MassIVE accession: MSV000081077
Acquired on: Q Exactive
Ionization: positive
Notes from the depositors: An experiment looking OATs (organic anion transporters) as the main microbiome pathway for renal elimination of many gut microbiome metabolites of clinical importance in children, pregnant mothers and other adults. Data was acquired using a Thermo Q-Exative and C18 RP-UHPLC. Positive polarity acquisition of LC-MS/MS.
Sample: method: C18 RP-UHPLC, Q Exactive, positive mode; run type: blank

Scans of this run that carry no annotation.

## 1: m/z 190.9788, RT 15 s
top, over 70%: 128.0190 | high, 30 to 70%: 105.9630 | mid, 10 to 30%: 146.0297 149.9530 151.0352 167.9632 167.9772 | low, up to 10%: 86.9930 100.0245 110.0079 116.9661 119.0176 137.0284 139.9819 149.1584 150.0145

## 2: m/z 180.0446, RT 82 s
top, over 70%: 105.0336 | high, 30 to 70%: 56.9653 | mid, 10 to 30%: 97.9914 116.0020 139.9817 140.0681 | low, up to 10%: 98.9842 99.0551 106.0368 113.9637 137.0818 140.0808

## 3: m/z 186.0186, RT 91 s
top, over 70%: 84.9598 | high, 30 to 70%: 104.0454 | mid, 10 to 30%: 125.9860 143.9966 | low, up to 10%: 54.0196 84.0812 85.0761 102.9703 102.9945 136.9426 137.1396 146.0595 167.0129

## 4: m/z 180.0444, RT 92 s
top, over 70%: 105.0335 | high, 30 to 70%: 56.9653 | mid, 10 to 30%: 97.9913 98.9841 116.0020 139.9815 140.0685 | low, up to 10%: 106.0368 111.9684

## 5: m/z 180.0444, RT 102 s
top, over 70%: 105.0335 | high, 30 to 70%: 56.9653 97.9914 | mid, 10 to 30%: 98.9841 116.0020 139.9815 140.0680 | low, up to 10%: 106.0368 116.9657 128.9509 139.0176

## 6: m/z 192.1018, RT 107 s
top, over 70%: 192.1017 | mid, 10 to 30%: 128.0189 139.9820 167.9770 | low, up to 10%: 59.0496 102.1208 110.0088 116.9659 122.0199 123.9642 129.0203 146.0292 150.0141 151.0351 152.0568 154.9688 168.9793 169.9745 181.0720

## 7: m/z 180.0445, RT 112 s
top, over 70%: 56.9653 105.0335 | high, 30 to 70%: 97.9913 140.0681 | mid, 10 to 30%: 98.9841 106.0369 116.0019 139.0177 139.9820 | low, up to 10%: 113.9638 128.9507

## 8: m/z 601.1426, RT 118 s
top, over 70%: 323.0547 | high, 30 to 70%: 279.0909 | mid, 10 to 30%: 204.0437 324.0577 | low, up to 10%: 156.0117 270.2143

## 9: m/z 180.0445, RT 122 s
top, over 70%: 56.9653 105.0335 | high, 30 to 70%: 97.9914 140.0682 | mid, 10 to 30%: 98.9841 113.9635 116.0019 139.0176 139.9821 | low, up to 10%: 74.0967 99.0917 106.0370 111.0918 120.0153 128.9504

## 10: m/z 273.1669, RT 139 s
top, over 70%: 273.1670 | mid, 10 to 30%: 83.0606 | low, up to 10%: 59.1121 82.7446 83.6127 84.1981 99.1639 147.5642 158.4084

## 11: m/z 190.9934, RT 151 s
top, over 70%: 139.9821 167.9769 | high, 30 to 70%: 128.0190 150.0143 151.0348 190.9930 | mid, 10 to 30%: 107.9669 116.9659 132.0036 168.9782 173.0302 | low, up to 10%: 61.0401 105.0336 105.9629 110.0082 118.9842 121.9023 121.9658 122.0190 123.9647 141.0252 146.0301 169.0205

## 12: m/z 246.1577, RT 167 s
top, over 70%: 205.1313 | mid, 10 to 30%: 178.1202 206.1351 | low, up to 10%: 83.0606 124.0869 163.0029

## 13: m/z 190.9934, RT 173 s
top, over 70%: 128.0193 139.9824 167.9771 | high, 30 to 70%: 116.9663 150.0140 151.0355 173.0304 190.9936 | mid, 10 to 30%: 105.9629 107.9669 121.9659 132.0037 | low, up to 10%: 90.9560 90.9768 100.0239 105.0338 110.0091 118.9845 123.9646 146.0303 146.9807 151.0856 168.9781 169.0193 174.0906

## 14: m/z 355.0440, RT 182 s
top, over 70%: 311.0803 | mid, 10 to 30%: 156.0115 156.0769 | low, up to 10%: 83.0606 92.0497 108.0446 218.0237 245.1030

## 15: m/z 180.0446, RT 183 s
top, over 70%: 56.9653 | high, 30 to 70%: 97.9914 98.9843 105.0336 140.0683 | mid, 10 to 30%: 99.0918 116.0020 139.0176 | low, up to 10%: 111.0918 113.9636 120.0152 128.9511 139.9809

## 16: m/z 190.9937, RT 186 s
top, over 70%: 128.0189 139.9823 167.9769 | high, 30 to 70%: 107.9669 150.0146 151.0349 190.9933 | mid, 10 to 30%: 105.9632 110.0087 116.9662 118.9843 122.0193 132.0033 144.9824 146.0297 146.9801 173.0301 | low, up to 10%: 83.0606 107.1318 109.9348 123.9645 133.0652 169.0461 172.9523

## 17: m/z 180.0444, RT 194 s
top, over 70%: 56.9653 | high, 30 to 70%: 97.9914 98.9842 105.0335 | mid, 10 to 30%: 99.0917 116.0021 139.0178 140.0683 | low, up to 10%: 106.0367 113.9636 120.0150 139.9884 169.9773

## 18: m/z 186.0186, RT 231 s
top, over 70%: 104.0454 144.9821 | high, 30 to 70%: 64.0161 121.9661 146.0603 | low, up to 10%: 62.9295 88.0216 103.0498 128.0699 136.9437 144.1382 162.8803

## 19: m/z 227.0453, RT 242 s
top, over 70%: 186.0186 186.9561 | high, 30 to 70%: 84.9599 128.9507 144.9917 163.0026 163.9402 169.9776 181.9507 | mid, 10 to 30%: 55.9349 95.0857 98.9864 105.9347 116.9969 125.9863 146.9612 184.9857 186.9814 204.9669 | low, up to 10%: 90.9766 118.9426 123.9454 135.9452 140.0126 143.9965 158.9616 161.9695 175.1480

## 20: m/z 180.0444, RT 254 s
top, over 70%: 56.9653 105.0335 | high, 30 to 70%: 97.9913 98.9841 139.0177 | mid, 10 to 30%: 99.0914 116.0021 116.9722 139.9882 140.0679 | low, up to 10%: 120.0150 128.9502 169.9770

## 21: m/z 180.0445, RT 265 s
top, over 70%: 56.9653 97.9913 98.9841 105.0335 | high, 30 to 70%: 139.0175 139.9878 | mid, 10 to 30%: 99.0917 116.0017 116.9719 120.0150 140.0683 | low, up to 10%: 106.0365 120.0442 138.1027 140.0108 169.9775

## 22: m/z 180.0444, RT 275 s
top, over 70%: 56.9653 98.9842 | high, 30 to 70%: 97.9914 105.0335 139.0180 139.9878 | mid, 10 to 30%: 99.0918 116.0021 116.9720 120.0148 140.0683 | low, up to 10%: 57.0451 128.9506 140.0108 169.9768

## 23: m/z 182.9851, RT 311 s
top, over 70%: 141.9833 | high, 30 to 70%: 118.9674 | mid, 10 to 30%: 120.0148 121.0150 122.0130 139.9877 | low, up to 10%: 61.0401 72.0809 100.0756 101.0712 132.9909 151.9610

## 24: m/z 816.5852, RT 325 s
top, over 70%: 184.0731 | mid, 10 to 30%: 86.0965 146.9817 | low, up to 10%: 175.0340 180.1056

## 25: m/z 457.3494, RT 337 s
top, over 70%: 457.3489 | low, up to 10%: 102.8727 197.9531 329.9631
